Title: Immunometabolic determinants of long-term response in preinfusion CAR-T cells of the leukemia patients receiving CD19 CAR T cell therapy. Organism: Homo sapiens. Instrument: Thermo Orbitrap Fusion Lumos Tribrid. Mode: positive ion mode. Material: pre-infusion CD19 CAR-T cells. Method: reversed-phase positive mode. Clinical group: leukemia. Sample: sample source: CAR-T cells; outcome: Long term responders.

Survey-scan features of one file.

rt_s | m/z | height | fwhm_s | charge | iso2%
561 | 194.1401 | 3.6e5 | 7 | - | -
561 | 169.1083 | 3.5e5 | 3 | - | -
561 | 125.0821 | 3.5e5 | 5 | - | -
561 | 494.8117 | 3.4e5 | 3 | - | -
561 | 139.0977 | 3.1e5 | 3 | - | -
561 | 169.1447 | 3.1e5 | 6 | - | -
561 | 156.1131 | 2.9e5 | 2 | - | -
561 | 154.1338 | 2.8e5 | 6 | - | -
561 | 206.1399 | 2.7e5 | 3 | - | -
561 | 125.1072 | 2.4e5 | 13 | - | -
561 | 218.1399 | 2.3e5 | 5 | - | -
561 | 168.1131 | 2.3e5 | 3 | - | -
561 | 181.1449 | 2.1e5 | 9 | - | -
561 | 130.0974 | 2.0e5 | 4 | - | -
561 | 183.1241 | 1.9e5 | 8 | - | -
561 | 145.0972 | 1.8e5 | 9 | - | -
561 | 399.2718 | 1.7e5 | 3 | - | -
561 | 191.1291 | 1.7e5 | 5 | - | -
561 | 141.1021 | 1.6e5 | 4 | - | -
561 | 678.4784 | 7.9e5 | 4 | 1 | -
561 | 178.2830 | 7.6e5 | 9 | - | -
561 | 724.5282 | 6.0e5 | 26 | - | -
561 | 701.5597 | 5.0e5 | 64 | - | -
561 | 512.4158 | 4.1e5 | 4 | 1 | -
561 | 650.4395 | 3.8e5 | 9 | 1 | -
561 | 550.6290 | 3.4e5 | 13 | - | -
561 | 752.5586 | 3.2e5 | 23 | 1 | -
561 | 828.7379 | 2.4e5 | 27 | - | -
561 | 732.6112 | 1.6e5 | 24 | - | -
562 | 785.6535 | 8.9e5 | 47 | - | -
562 | 733.5575 | 8.7e5 | 37 | - | -
562 | 812.6147 | 7.7e5 | 37 | - | -
562 | 754.5379 | 5.3e5 | 47 | 1 | -
562 | 766.5747 | 5.3e5 | 21 | - | -
562 | 768.5525 | 3.6e5 | 30 | - | -
562 | 836.6148 | 3.6e5 | 21 | 1 | -
562 | 799.6691 | 3.4e5 | 27 | 1 | -
562 | 748.5276 | 2.0e5 | 7 | 1 | -
562 | 370.3316 | 2.0e5 | 3 | - | -
562 | 721.5574 | 1.6e5 | 7 | - | -
562 | 780.5534 | 1.1e6 | 36 | 1 | -
562 | 814.6317 | 1.0e6 | 29 | - | -
562 | 746.5693 | 1.0e6 | 42 | - | -
562 | 811.6690 | 9.6e5 | 47 | - | -
562 | 785.5866 | 9.4e5 | 25 | - | -
562 | 634.4527 | 9.4e5 | 3 | 1 | -
562 | 747.6102 | 8.1e5 | 21 | - | -
562 | 730.5387 | 7.7e5 | 32 | 1 | -
562 | 787.6684 | 6.8e5 | 44 | 1 | -
562 | 757.5567 | 6.4e5 | 46 | - | -
562 | 800.6163 | 5.8e5 | 12 | - | -
562 | 801.6840 | 5.3e5 | 43 | - | -
562 | 744.5541 | 4.8e5 | 24 | 1 | -
562 | 748.5835 | 4.6e5 | 25 | 1 | -
562 | 184.0734 | 4.4e5 | 27 | - | -
562 | 796.5834 | 3.5e5 | 38 | 1 | -
562 | 769.5937 | 3.5e5 | 12 | - | -
562 | 858.7697 | 3.2e5 | 7 | - | -
562 | 794.6057 | 2.9e5 | 28 | 1 | -
562 | 202.0886 | 2.4e5 | 4 | - | -
562 | 660.3960 | 2.4e5 | 3 | - | -
562 | 773.5884 | 2.3e5 | 22 | - | -
562 | 792.5898 | 2.2e5 | 7 | 1 | -
562 | 481.3738 | 2.1e5 | 2 | - | -
562 | 773.6551 | 2.1e5 | 12 | - | -
562 | 796.6215 | 2.0e5 | 7 | - | -
562 | 771.5729 | 1.8e5 | 13 | - | -
562 | 451.3241 | 1.8e5 | 31 | - | -
562 | 773.6244 | 1.8e5 | 14 | - | -
562 | 269.2297 | 1.8e5 | 23 | - | -
562 | 751.5467 | 1.7e5 | 9 | - | -
563 | 244.2456 | 1.1e6 | 24 | 1 | -
563 | 858.5992 | 4.3e5 | 15 | 1 | -
563 | 878.6996 | 3.6e5 | 7 | - | -
563 | 856.5841 | 3.5e5 | 24 | 1 | -
563 | 483.4053 | 2.5e5 | 8 | - | -
563 | 468.3897 | 2.4e5 | 4 | - | -
563 | 725.5300 | 2.2e5 | 16 | - | -
563 | 744.5910 | 2.1e5 | 21 | - | -
563 | 590.4268 | 8.0e5 | 4 | 1 | -
563 | 123.0803 | 4.3e5 | 3 | - | -
563 | 437.3472 | 3.0e5 | 4 | - | -
563 | 424.3635 | 2.3e5 | 4 | - | -
564 | 490.3379 | 1.9e5 | 7 | - | -
564 | 410.3479 | 1.3e6 | 3 | 1 | -
564 | 126.1025 | 1.1e6 | 5 | - | -
564 | 113.0708 | 9.4e5 | 3 | 1 | -
564 | 393.3212 | 5.6e5 | 3 | - | -
564 | 161.0821 | 3.7e5 | 7 | - | -
564 | 179.0928 | 3.7e5 | 8 | - | -
565 | 349.2950 | 8.8e5 | 3 | - | -
565 | 546.4006 | 5.9e5 | 4 | 1 | -
565 | 812.6720 | 5.0e5 | 43 | - | -
565 | 776.5754 | 3.6e5 | 9 | 1 | 40
565 | 270.2611 | 2.5e5 | 20 | - | -
565 | 595.4219 | 2.0e5 | 3 | - | -
565 | 760.6348 | 1.8e5 | 22 | - | -
565 | 551.6324 | 1.8e5 | 10 | - | -
565 | 760.5049 | 1.7e5 | 4 | - | -
565 | 578.5227 | 1.7e5 | 15 | - | -
565 | 878.8101 | 1.7e5 | 15 | - | -
565 | 742.5380 | 1.6e5 | 26 | - | -
565 | 366.3215 | 8.7e5 | 3 | - | -
565 | 502.3743 | 5.3e5 | 4 | 1 | -
565 | 305.2689 | 5.0e5 | 3 | - | -
565 | 834.5966 | 4.4e5 | 37 | 1 | -
565 | 339.2896 | 3.7e5 | 4 | - | -
565 | 813.6184 | 3.6e5 | 31 | - | -
565 | 770.5682 | 3.4e5 | 21 | - | -
565 | 792.5530 | 2.1e5 | 12 | - | -
565 | 820.5914 | 1.9e5 | 8 | - | -
565 | 352.3397 | 1.7e5 | 7 | - | -
565 | 616.4785 | 1.6e5 | 10 | - | -
565 | 321.2790 | 1.6e5 | 5 | - | -
566 | 322.2954 | 3.5e5 | 3 | - | -
566 | 573.4083 | 2.7e5 | 3 | - | -
567 | 458.3480 | 2.8e5 | 4 | - | -
567 | 551.3955 | 1.7e5 | 3 | - | -
567 | 270.2792 | 1.7e5 | 3 | - | -
568 | 368.3161 | 4.0e5 | 5 | - | -
568 | 529.3824 | 2.3e5 | 2 | 2 | -
568 | 202.0884 | 1.6e5 | 4 | - | -
568 | 818.6397 | 1.6e5 | 18 | - | -
568 | 769.5566 | 2.0e5 | 40 | - | -
568 | 403.2328 | 1.7e5 | 3 | - | -
569 | 507.3692 | 2.2e5 | 3 | - | -
569 | 350.3055 | 1.6e5 | 11 | - | -
569 | 688.5211 | 3.3e5 | 8 | 1 | -
569 | 324.2899 | 2.6e5 | 3 | - | -
570 | 118.0862 | 1.0e6 | 3 | - | -
570 | 130.1589 | 1.0e6 | 21 | - | -
570 | 123.0802 | 5.1e5 | 7 | - | -
570 | 485.3562 | 1.9e5 | 2 | - | -
571 | 140.0817 | 1.5e6 | 8 | - | -
571 | 179.0928 | 5.3e5 | 7 | - | -
571 | 152.0818 | 2.3e5 | 6 | - | -
571 | 120.0556 | 1.7e5 | 16 | - | -
571 | 121.0634 | 1.7e5 | 6 | - | -
571 | 1022.7555 | 1.3e6 | 5 | 1 | 22
571 | 511.8820 | 9.4e5 | 5 | 2 | -
571 | 512.4680 | 3.1e5 | 10 | - | -
571 | 503.3697 | 1.8e5 | 4 | - | -
572 | 130.1589 | 9.6e5 | 3 | - | -
572 | 123.0803 | 5.5e5 | 4 | - | -
572 | 217.1197 | 5.0e5 | 8 | - | -
572 | 169.1083 | 2.1e5 | 6 | - | -
573 | 178.2837 | 6.9e5 | 10 | - | -
573 | 644.4949 | 3.7e5 | 7 | - | -
573 | 514.3765 | 1.7e5 | 9 | 2 | -
574 | 556.4422 | 6.6e5 | 6 | 1 | -
574 | 600.4687 | 5.3e5 | 6 | - | -
575 | 139.9877 | 9.8e5 | 3 | - | -
575 | 496.3401 | 1.1e6 | 13 | 1 | -
575 | 776.5732 | 2.1e5 | 2 | - | -
576 | 130.1589 | 1.1e6 | 3 | 1 | -
576 | 341.2686 | 1.0e6 | 3 | 1 | -
576 | 479.3553 | 8.2e5 | 33 | 1 | -
576 | 359.2794 | 6.9e5 | 3 | - | -
576 | 123.0802 | 6.3e5 | 5 | - | -
576 | 381.2614 | 5.4e5 | 3 | 1 | -
576 | 610.1845 | 5.3e5 | 26 | 1 | -
576 | 376.3058 | 4.6e5 | 3 | - | -
576 | 567.3507 | 4.2e5 | 5 | 1 | -
576 | 242.2479 | 3.9e5 | 3 | - | -
576 | 664.5104 | 3.7e5 | 7 | 2 | -
576 | 545.3687 | 3.6e5 | 4 | 1 | -
576 | 158.1539 | 2.7e5 | 63 | - | -
576 | 293.2477 | 1.9e5 | 5 | - | -
576 | 654.3324 | 1.8e5 | 2 | - | -
576 | 470.3501 | 1.8e5 | 4 | - | -
576 | 512.4159 | 1.0e6 | 5 | 1 | -
576 | 629.1958 | 5.9e5 | 39 | - | -
576 | 239.1491 | 1.9e5 | 8 | - | -
577 | 380.3372 | 1.2e6 | 5 | 1 | -
577 | 363.3106 | 5.5e5 | 5 | 1 | -
577 | 114.0912 | 4.6e5 | 34 | - | -
577 | 169.0858 | 1.9e5 | 57 | - | -
577 | 179.1067 | 1.7e5 | 28 | - | -
577 | 115.1228 | 7.3e5 | 46 | - | -
577 | 688.5210 | 3.7e5 | 3 | 1 | -
577 | 355.2842 | 2.7e5 | 4 | - | -
577 | 385.2928 | 1.6e5 | 5 | - | -
578 | 336.3111 | 7.4e5 | 5 | 1 | -
578 | 376.3188 | 4.1e5 | 3 | - | -
578 | 319.2997 | 3.9e5 | 3 | - | -
579 | 644.4945 | 4.1e5 | 3 | 1 | -
579 | 428.3373 | 3.8e5 | 4 | 1 | -
579 | 163.0977 | 1.3e6 | 3 | - | -
579 | 178.2845 | 5.5e5 | 2 | - | -
579 | 518.3219 | 2.0e5 | 12 | - | -
580 | 112.0868 | 1.4e6 | 3 | - | -
580 | 153.1135 | 1.2e6 | 3 | - | -
580 | 136.0868 | 9.5e5 | 3 | - | -
580 | 138.1025 | 8.2e5 | 3 | - | -
580 | 600.4686 | 7.6e5 | 3 | 1 | -
580 | 204.1242 | 3.9e5 | 3 | - | -
580 | 152.1182 | 3.1e5 | 3 | - | -
581 | 242.2116 | 1.7e5 | 7 | - | -
581 | 556.4420 | 7.0e5 | 4 | 1 | -
581 | 868.6464 | 1.6e5 | 14 | - | -
581 | 140.9956 | 1.6e5 | 30 | - | -
582 | 268.1041 | 2.6e5 | 55 | - | -
583 | 540.9031 | 1.4e6 | 5 | 2 | -
583 | 1080.7970 | 1.4e6 | 5 | 1 | 21
583 | 480.1574 | 1.3e6 | 3 | 1 | 23
583 | 248.0590 | 1.2e6 | 3 | - | -
583 | 512.4158 | 9.8e5 | 3 | - | -
583 | 281.0511 | 9.7e5 | 3 | - | -
583 | 322.0779 | 8.0e5 | 2 | 1 | -
583 | 149.0449 | 5.0e5 | 3 | - | -
583 | 167.0553 | 4.3e5 | 3 | - | -
583 | 429.0890 | 4.0e5 | 6 | 1 | -
583 | 224.0633 | 3.3e5 | 3 | - | -
583 | 225.0606 | 2.4e5 | 3 | - | -
583 | 282.0509 | 2.2e5 | 2 | - | -
583 | 249.0585 | 1.8e5 | 2 | - | -
583 | 225.0430 | 1.8e5 | 3 | - | -
583 | 485.1128 | 1.7e5 | 3 | - | -
583 | 139.9878 | 1.2e6 | 13 | - | -
583 | 182.9852 | 8.8e5 | 18 | - | -
583 | 111.0201 | 8.8e5 | 33 | - | -
583 | 184.9856 | 8.1e5 | 24 | - | -
583 | 178.2859 | 6.8e5 | 3 | - | -
583 | 551.8940 | 2.7e5 | 5 | 2 | -
583 | 159.9691 | 2.3e5 | 5 | - | -
583 | 142.1590 | 2.2e5 | 43 | - | -
583 | 412.3899 | 2.0e5 | 3 | - | -
583 | 202.0886 | 1.9e5 | 8 | - | -
583 | 138.9952 | 1.9e5 | 46 | - | -
583 | 301.2891 | 1.6e5 | 3 | - | -
584 | 242.2479 | 5.2e5 | 4 | 1 | -
584 | 376.3187 | 1.3e6 | 3 | 1 | -
584 | 319.2997 | 1.2e6 | 4 | 1 | -
584 | 130.1589 | 1.0e6 | 23 | - | -
584 | 186.9811 | 2.9e5 | 26 | - | -
584 | 326.3055 | 2.9e5 | 4 | - | -
585 | 144.9822 | 1.1e6 | 46 | - | -
585 | 228.1960 | 4.5e5 | 6 | - | -
585 | 363.3107 | 2.9e5 | 3 | - | -
586 | 155.1291 | 7.4e5 | 2 | - | -
586 | 113.1072 | 6.5e5 | 91 | - | -
586 | 178.2826 | 5.4e5 | 4 | - | -
586 | 180.1245 | 4.6e5 | 5 | - | -
586 | 181.1449 | 4.2e5 | 3 | - | -
586 | 154.1339 | 3.1e5 | 7 | - | -
586 | 674.4625 | 3.1e5 | 3 | - | -
586 | 193.1448 | 2.5e5 | 6 | - | -
586 | 319.2843 | 2.3e5 | 3 | - | -
586 | 137.1072 | 1.8e5 | 7 | - | -
587 | 336.3119 | 1.9e5 | 2 | - | -
587 | 548.3012 | 2.5e5 | 4 | - | -
588 | 762.5003 | 5.7e5 | 4 | 1 | -
588 | 124.0523 | 4.4e5 | 10 | - | -
588 | 581.3663 | 1.3e6 | 5 | 1 | -
588 | 138.1025 | 1.3e6 | 4 | - | -
588 | 128.1181 | 1.1e6 | 3 | - | -
588 | 137.0821 | 1.1e6 | 8 | - | -
588 | 531.2744 | 1.0e6 | 3 | 1 | -
588 | 192.1244 | 9.1e5 | 4 | - | -
588 | 167.1290 | 8.1e5 | 2 | - | -
588 | 155.1291 | 6.4e5 | 3 | - | -
588 | 140.1181 | 5.6e5 | 3 | - | -
588 | 109.0759 | 5.4e5 | 8 | - | -
588 | 179.1292 | 5.3e5 | 4 | - | -
588 | 152.1182 | 5.2e5 | 3 | - | -
588 | 154.0975 | 4.4e5 | 10 | - | -
588 | 206.1400 | 4.1e5 | 4 | - | -
588 | 114.1025 | 4.1e5 | 2 | - | -
588 | 142.0974 | 3.4e5 | 9 | - | -
588 | 125.1072 | 3.3e5 | 4 | - | -
588 | 169.1447 | 3.2e5 | 5 | - | -
588 | 284.2405 | 3.2e5 | 3 | - | -
588 | 169.1083 | 3.1e5 | 3 | - | -
588 | 203.1039 | 3.1e5 | 6 | - | -
588 | 767.4549 | 3.0e5 | 3 | - | -
588 | 166.1338 | 2.8e5 | 7 | - | -
588 | 790.5872 | 2.4e5 | 11 | - | -
588 | 245.1511 | 2.4e5 | 8 | - | -
588 | 168.1130 | 1.9e5 | 7 | - | -
589 | 1290.6286 | 1.4e6 | 2 | 1 | -
589 | 695.3588 | 1.4e6 | 3 | 1 | -
589 | 175.0978 | 1.0e6 | 5 | - | -
589 | 177.1135 | 9.3e5 | 7 | - | -
589 | 581.2432 | 8.9e5 | 3 | 1 | -
589 | 972.4804 | 8.2e5 | 2 | 2 | -
589 | 134.0712 | 7.3e5 | 6 | - | -
589 | 188.0931 | 6.7e5 | 3 | - | -
589 | 200.0931 | 6.2e5 | 3 | - | -
589 | 682.3623 | 5.5e5 | 3 | 1 | -
589 | 152.0819 | 5.4e5 | 7 | - | -
589 | 194.1400 | 4.4e5 | 3 | - | -
589 | 630.1931 | 4.4e5 | 50 | - | -
589 | 214.1086 | 3.7e5 | 3 | - | -
589 | 164.1181 | 3.5e5 | 7 | - | -
589 | 218.1400 | 3.3e5 | 3 | - | -
589 | 177.0772 | 3.3e5 | 4 | - | -
589 | 191.1291 | 3.2e5 | 3 | - | -
589 | 108.0555 | 2.9e5 | 3 | - | -
589 | 191.0927 | 2.8e5 | 3 | - | -
589 | 218.1036 | 2.5e5 | 4 | - | -
589 | 233.1511 | 2.5e5 | 5 | - | -
589 | 147.0666 | 2.5e5 | 5 | - | -
589 | 160.0743 | 2.5e5 | 5 | - | -
589 | 220.1556 | 2.2e5 | 6 | - | -
589 | 159.0664 | 2.1e5 | 6 | - | -
589 | 227.1041 | 2.1e5 | 6 | - | -
589 | 164.0817 | 1.7e5 | 8 | - | -
589 | 132.0555 | 1.6e5 | 4 | - | -
589 | 680.3478 | 7.9e5 | 3 | 1 | -
589 | 269.0995 | 4.9e5 | 9 | - | -
589 | 226.1803 | 1.6e5 | 21 | - | -
590 | 559.3843 | 8.2e5 | 5 | 1 | -
590 | 317.2840 | 2.7e5 | 2 | - | -
590 | 397.3791 | 1.7e5 | 2 | - | -
590 | 605.5500 | 1.7e5 | 14 | - | -
591 | 425.4105 | 1.4e6 | 3 | 1 | -
591 | 410.3743 | 1.1e6 | 3 | 1 | -
591 | 307.2998 | 6.5e5 | 3 | 1 | -
591 | 702.5367 | 5.2e5 | 6 | 1 | -
591 | 415.2328 | 3.6e5 | 6 | - | -
591 | 541.3740 | 2.7e5 | 4 | - | -
591 | 705.2119 | 2.3e5 | 26 | - | -
591 | 614.4838 | 8.7e5 | 7 | - | -
591 | 658.5103 | 6.6e5 | 7 | 1 | -
591 | 427.3032 | 5.1e5 | 3 | - | -
591 | 509.3657 | 2.3e5 | 26 | - | -
592 | 653.4413 | 3.6e5 | 5 | 1 | -
592 | 670.4680 | 2.4e5 | 5 | - | -
592 | 518.4934 | 2.3e5 | 8 | - | -
592 | 160.0869 | 2.0e5 | 7 | - | -
592 | 421.3524 | 1.7e5 | 9 | - | -
592 | 201.1134 | 1.6e5 | 11 | - | -
593 | 300.2899 | 2.8e5 | 3 | - | -
594 | 615.4877 | 3.0e5 | 7 | - | -
594 | 1138.8381 | 1.2e6 | 4 | 1 | 22
594 | 570.4577 | 1.0e6 | 7 | 1 | -
595 | 526.4315 | 1.4e6 | 6 | 1 | -
595 | 569.9238 | 1.3e6 | 5 | 2 | -
595 | 703.2145 | 5.2e5 | 35 | - | -
595 | 512.4678 | 4.7e5 | 8 | - | -
595 | 580.9146 | 4.6e5 | 5 | 2 | -
595 | 513.4702 | 2.9e5 | 3 | - | -
595 | 631.1930 | 2.6e5 | 9 | - | -
596 | 377.3262 | 4.1e5 | 6 | - | -
596 | 239.1490 | 2.3e5 | 7 | - | -
596 | 399.3081 | 1.9e5 | 5 | - | -
596 | 623.3262 | 1.8e5 | 3 | - | -
596 | 443.3345 | 1.8e5 | 6 | - | -
596 | 357.2820 | 1.6e5 | 18 | - | -
596 | 439.3240 | 1.6e5 | 39 | - | -
597 | 464.3583 | 5.1e5 | 3 | 1 | -
597 | 195.1229 | 4.9e5 | 8 | - | -
597 | 200.1646 | 2.2e5 | 2 | - | -
597 | 350.3266 | 8.2e5 | 5 | 1 | -
597 | 124.0523 | 5.0e5 | 5 | - | -
598 | 702.2138 | 7.7e5 | 46 | - | -
598 | 333.3000 | 2.4e5 | 9 | - | -
598 | 124.0913 | 1.8e5 | 4 | - | -
598 | 881.7565 | 1.6e5 | 10 | - | -
598 | 242.2479 | 4.3e5 | 5 | - | -
598 | 405.3211 | 3.0e5 | 3 | - | -
598 | 355.2823 | 2.0e5 | 5 | - | -
598 | 577.4291 | 1.7e5 | 2 | - | -
599 | 313.2739 | 8.0e5 | 3 | - | -
599 | 422.3479 | 7.2e5 | 3 | - | -
599 | 598.3895 | 2.1e5 | 4 | - | -
599 | 781.4706 | 6.3e5 | 4 | 1 | -
599 | 125.0840 | 1.7e5 | 12 | - | -
600 | 179.0928 | 1.1e6 | 7 | - | -
600 | 123.0791 | 9.3e5 | 5 | - | -
600 | 217.1196 | 8.2e5 | 3 | - | -
600 | 335.2946 | 6.4e5 | 6 | 1 | -
600 | 165.0770 | 4.6e5 | 7 | - | -
600 | 127.0865 | 4.5e5 | 134 | - | -
600 | 120.0556 | 3.7e5 | 7 | - | -
600 | 135.0790 | 3.4e5 | 7 | - | -
600 | 170.0923 | 3.3e5 | 9 | - | -
600 | 374.3030 | 2.5e5 | 5 | - | -
600 | 164.1011 | 2.5e5 | 7 | - | -
601 | 200.0932 | 4.8e5 | 3 | - | -
601 | 166.0974 | 4.1e5 | 17 | - | -
601 | 191.1292 | 3.2e5 | 3 | - | -
601 | 193.1084 | 3.2e5 | 3 | - | -
601 | 173.0821 | 3.1e5 | 3 | - | -
601 | 683.3471 | 2.6e5 | 3 | - | -
601 | 160.0869 | 2.0e5 | 14 | - | -
601 | 131.0814 | 2.0e5 | 3 | - | -
601 | 420.3321 | 1.8e5 | 3 | - | -
602 | 124.0522 | 4.0e5 | 2 | - | -
602 | 381.3366 | 2.9e5 | 4 | - | -
603 | 153.1022 | 1.6e5 | 32 | - | -
604 | 338.3419 | 6.6e5 | 12 | - | -
604 | 124.0523 | 4.5e5 | 3 | - | -
604 | 850.2509 | 1.2e6 | 13 | 1 | 70
604 | 573.3999 | 5.6e5 | 4 | 1 | -
604 | 595.3823 | 4.0e5 | 4 | 1 | -
604 | 341.2686 | 2.8e5 | 4 | - | -
604 | 555.3895 | 2.6e5 | 4 | - | -
604 | 429.2482 | 2.5e5 | 4 | - | -
604 | 464.2923 | 2.2e5 | 5 | - | -
